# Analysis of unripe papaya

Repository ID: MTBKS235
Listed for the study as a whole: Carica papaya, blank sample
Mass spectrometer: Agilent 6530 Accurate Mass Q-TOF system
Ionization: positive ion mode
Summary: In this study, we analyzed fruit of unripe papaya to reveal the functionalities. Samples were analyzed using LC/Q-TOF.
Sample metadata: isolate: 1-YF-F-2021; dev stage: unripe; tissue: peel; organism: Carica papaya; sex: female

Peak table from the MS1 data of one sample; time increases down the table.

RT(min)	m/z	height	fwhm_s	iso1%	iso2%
35.50	228.198	1.6e3	17	-	-
35.51	193.143	1.5e3	22	-	-
35.51	380.333	1.5e3	28	-	-
35.52	185.094	1.6e3	13	-	-
35.53	660.486	1.3e3	28	-	-
35.53	102.087	1.3e3	5	-	-
35.55	452.390	1.2e3	14	-	-
35.55	924.022	1.9e3	1	-	-
35.55	228.198	1.4e3	2	-	-
35.56	432.328	1.3e3	5	-	-
35.57	732.102	1.3e3	5	-	-
35.58	616.462	1.5e3	6	-	-
35.58	924.012	2.1e3	5	-	-
35.58	228.197	1.5e3	3	-	-
35.59	340.392	1.3e3	14	-	-
35.61	408.310	2.2e3	3	-	-
35.61	185.093	1.7e3	6	-	-
35.62	261.112	1.3e3	3	-	-
35.62	246.243	1.2e3	10	-	-
35.63	694.142	2.3e3	4	-	-
35.63	274.273	2.3e3	21	-	-
35.65	476.358	1.5e3	13	-	-
35.65	230.246	1.3e3	10	-	-
35.66	352.302	1.8e3	2	-	-
35.66	163.131	1.4e3	11	-	-
35.67	228.196	1.5e3	2	-	-
35.67	468.389	1.5e3	19	-	-
35.69	230.248	1.5e3	2	-	-
35.70	352.306	2.0e3	11	-	-
35.71	408.317	1.9e3	2	-	-
35.71	748.038	1.6e3	5	-	-
35.71	228.194	1.5e3	2	-	-
35.72	420.318	1.6e3	12	-	-
35.72	115.085	1.5e3	33	-	-
35.73	572.435	2.2e3	47	40	-
35.73	185.094	1.3e3	6	-	-
35.73	144.982	1.2e3	2	-	-
35.75	246.241	1.4e3	7	-	-
35.75	274.272	1.8e3	7	-	-
35.76	193.146	1.3e3	2	-	-
35.76	141.112	1.2e3	8	-	-
35.78	433.333	1.2e3	3	-	-
35.79	408.312	2.0e3	2	-	-
35.79	748.037	1.7e3	15	-	-
35.80	335.277	1.4e3	14	-	-
35.80	179.071	1.3e3	6	-	-
35.81	291.194	1.3e3	8	-	-
35.81	314.282	1.3e3	7	-	-
35.82	408.319	1.9e3	3	-	-
35.83	179.068	1.4e3	8	-	-
35.84	403.233	2.0e3	21	-	-
35.84	308.278	1.8e3	31	-	-
35.84	424.359	1.6e3	17	-	-
35.84	420.320	1.5e3	9	-	-
35.84	230.247	1.5e3	20	-	-
35.84	193.142	1.3e3	3	-	-
35.84	668.617	2.6e3	66	-	-
35.85	444.398	1.2e3	7	-	-
35.86	468.387	1.3e3	3	-	-
35.86	410.346	1.3e3	5	-	-
35.87	572.435	1.9e3	26	-	-
35.87	528.415	1.8e3	2	-	-
35.88	218.210	2.0e3	20	-	-
35.89	98.060	1.5e3	14	-	-
35.90	380.339	1.4e3	2	-	-
35.90	144.981	1.3e3	13	-	-
35.91	352.307	1.9e3	3	-	-
35.91	228.196	1.6e3	13	-	-
35.92	115.085	1.2e3	5	-	-
35.93	424.357	1.7e3	17	-	-
35.94	424.361	1.6e3	3	-	-
35.94	616.462	2.0e3	23	-	-
35.95	417.335	1.4e3	11	-	-
35.95	193.143	1.4e3	9	-	-
35.95	476.362	1.3e3	2	-	-
35.95	424.283	1.3e3	18	-	-
35.96	408.311	2.1e3	4	-	-
35.96	444.395	1.4e3	14	-	-
35.96	380.332	1.3e3	9	-	-
35.97	141.113	1.2e3	10	-	-
35.97	694.141	2.2e3	16	-	-
35.97	158.963	2.0e3	20	-	-
35.97	669.620	1.3e3	25	-	-
35.98	158.153	1.2e3	7	-	-
35.99	239.128	2.6e3	38	-	-
35.99	476.358	2.0e3	6	-	-
35.99	336.309	1.4e3	15	-	-
35.99	274.273	2.2e3	16	-	-
35.99	462.388	1.5e3	5	-	-
36.01	441.341	1.4e3	2	-	-
36.01	468.388	1.5e3	21	-	-
36.04	218.211	1.9e3	2	-	-
36.05	228.196	1.5e3	6	-	-
36.06	427.376	2.4e3	51	-	-
36.06	420.320	1.9e3	32	-	-
36.07	391.286	2.2e3	57	-	-
36.07	748.036	1.8e3	6	-	-
36.08	115.086	1.5e3	12	-	-
36.08	424.281	1.4e3	7	-	-
36.09	528.407	1.9e3	2	40	-
